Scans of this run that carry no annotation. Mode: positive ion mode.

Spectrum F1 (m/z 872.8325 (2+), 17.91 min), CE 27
strong (>30%): 158.963 173.500 184.072 226.950 362.923 430.911
medium (5-30%): 90.976 566.885 575.499 599.501

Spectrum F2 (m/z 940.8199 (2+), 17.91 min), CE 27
strong (>30%): 158.963 226.950 362.923 430.911
medium (5-30%): 90.976 173.498 294.938 408.313 566.885 702.864

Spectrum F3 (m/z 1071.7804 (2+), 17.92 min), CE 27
strong (>30%): 158.963 173.503 226.950
medium (5-30%): 90.976 217.630 352.858 362.924 407.327 407.354 654.191

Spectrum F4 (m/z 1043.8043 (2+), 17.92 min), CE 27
strong (>30%): 158.963 173.503 226.950 362.924 430.911 431.914
medium (5-30%): 363.928 408.702 408.730 1455.390

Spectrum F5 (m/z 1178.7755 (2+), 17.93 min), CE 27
strong (>30%): 173.501 226.950 362.924 430.910 498.896 566.884
medium (5-30%): 90.976 158.963 634.868 702.858

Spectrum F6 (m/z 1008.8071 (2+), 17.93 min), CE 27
strong (>30%): 158.963 173.501 226.950 362.924 430.911
medium (5-30%): 90.976 498.899 723.168 1163.680 1347.977

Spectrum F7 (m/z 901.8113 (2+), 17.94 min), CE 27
strong (>30%): 173.504 226.950 602.521
medium (5-30%): 90.976 158.963 184.072 362.926 420.882 601.515 604.535

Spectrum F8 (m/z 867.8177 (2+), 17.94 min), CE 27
strong (>30%): 173.499 226.950
medium (5-30%): 90.976 158.963 352.896 353.231 362.924 406.041 420.883 598.221

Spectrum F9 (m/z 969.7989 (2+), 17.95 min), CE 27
strong (>30%): 173.495 173.505 226.950 362.923
medium (5-30%): 89.772 90.976 135.449 158.963 190.895 406.666

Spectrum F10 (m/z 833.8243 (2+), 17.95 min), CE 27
strong (>30%): 158.963 173.503 226.950
medium (5-30%): 165.075 173.494 184.072 362.924 420.883 430.911 1647.823

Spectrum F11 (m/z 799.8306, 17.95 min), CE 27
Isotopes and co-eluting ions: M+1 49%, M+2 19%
strong (>30%): 158.963 226.950
medium (5-30%): 90.976 184.072 216.921 352.894 362.924 405.861 420.883 430.910

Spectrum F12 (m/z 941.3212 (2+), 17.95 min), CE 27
strong (>30%): 158.963 226.950 362.924 430.911
medium (5-30%): 90.976 173.497 173.506 406.939 498.898 634.870

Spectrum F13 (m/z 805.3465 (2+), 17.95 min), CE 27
strong (>30%): 158.963 226.950 362.924 430.911
medium (5-30%): 90.976 173.501 498.898 566.884 622.484 746.477

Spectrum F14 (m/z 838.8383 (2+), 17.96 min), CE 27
strong (>30%): 226.950 362.924 430.911
medium (5-30%): 90.976 158.963 173.500 294.937 498.898 566.885

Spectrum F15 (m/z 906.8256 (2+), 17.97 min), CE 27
strong (>30%): 226.950 362.924 430.911
medium (5-30%): 90.976 158.963 173.496 294.936 498.898 566.885
weak (<5%): 173.505

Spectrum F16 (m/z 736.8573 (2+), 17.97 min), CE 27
strong (>30%): 226.950 362.924 430.911
medium (5-30%): 90.976 158.963 173.503 294.937 464.805 498.899 566.885

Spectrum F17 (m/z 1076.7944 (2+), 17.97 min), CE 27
strong (>30%): 226.950
medium (5-30%): 90.976 158.963 173.497 173.506 252.601 362.925 410.129 430.912 1999.655

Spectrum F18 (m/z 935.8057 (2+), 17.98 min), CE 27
strong (>30%): 158.963 173.495 173.505 226.950
medium (5-30%): 362.924 406.659 406.738 406.767 430.913 1696.620

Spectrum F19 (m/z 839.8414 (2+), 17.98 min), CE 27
strong (>30%): 173.503 226.950 362.923 363.927 430.910
medium (5-30%): 90.976 158.963 227.954 294.938 431.914

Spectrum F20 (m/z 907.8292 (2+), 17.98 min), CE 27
strong (>30%): 158.963 173.504 226.950 362.924 363.928 430.911
medium (5-30%): 173.494 227.953 431.915 498.898

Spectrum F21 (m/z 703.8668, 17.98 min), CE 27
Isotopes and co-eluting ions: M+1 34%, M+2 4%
strong (>30%): 226.950 227.953
medium (5-30%): 90.976 158.963 184.072 362.924
weak (<5%): 159.966 363.928 405.902 405.944

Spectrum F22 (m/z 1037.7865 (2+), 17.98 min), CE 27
strong (>30%): 173.503 226.950
medium (5-30%): 90.976 158.963 251.868 362.927 499.278 1086.291 1393.081 1400.083

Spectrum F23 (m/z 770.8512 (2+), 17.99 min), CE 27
strong (>30%): 226.950 362.924
medium (5-30%): 158.963 294.937 430.911
weak (<5%): 90.976

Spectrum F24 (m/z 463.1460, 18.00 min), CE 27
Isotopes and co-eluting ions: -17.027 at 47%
strong (>30%): 359.026 360.026
medium (5-30%): 91.057 149.044 167.054 341.016 342.016 430.086

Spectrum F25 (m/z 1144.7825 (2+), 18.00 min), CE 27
strong (>30%): 173.502 226.950
medium (5-30%): 80.363 90.976 158.963 362.925 555.711 691.789 1825.994 1996.663

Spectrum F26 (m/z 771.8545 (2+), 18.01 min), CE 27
strong (>30%): 173.500 226.950 362.924
medium (5-30%): 90.976 158.963 227.953 294.937 363.926 430.910 431.915

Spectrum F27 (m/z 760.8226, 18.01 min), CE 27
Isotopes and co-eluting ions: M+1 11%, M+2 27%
strong (>30%): 184.072
medium (5-30%): 216.921 226.950 352.894
weak (<5%): 158.963

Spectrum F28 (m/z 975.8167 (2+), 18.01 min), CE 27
strong (>30%): 173.495 173.504 226.950 362.924 430.911 431.915
medium (5-30%): 90.976 158.963 363.928 406.151

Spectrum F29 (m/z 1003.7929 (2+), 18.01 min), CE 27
strong (>30%): 173.502 226.950
medium (5-30%): 90.976 158.963 362.924 430.910 647.371 1183.299 1920.734 1999.922

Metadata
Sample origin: Helicoverpa armigera
Instrument: Thermo Fusion Tribrid Orbitrap
Sample: treatment: artificial diet (control); material: whole larvae; medium: artificial diet; time: mid response (12-24 h); method: positive mode; chromatography: Reversed phase; ACQUITY UPLC HSS T3 (100 x 2.1mm,1.8um)
Dataset: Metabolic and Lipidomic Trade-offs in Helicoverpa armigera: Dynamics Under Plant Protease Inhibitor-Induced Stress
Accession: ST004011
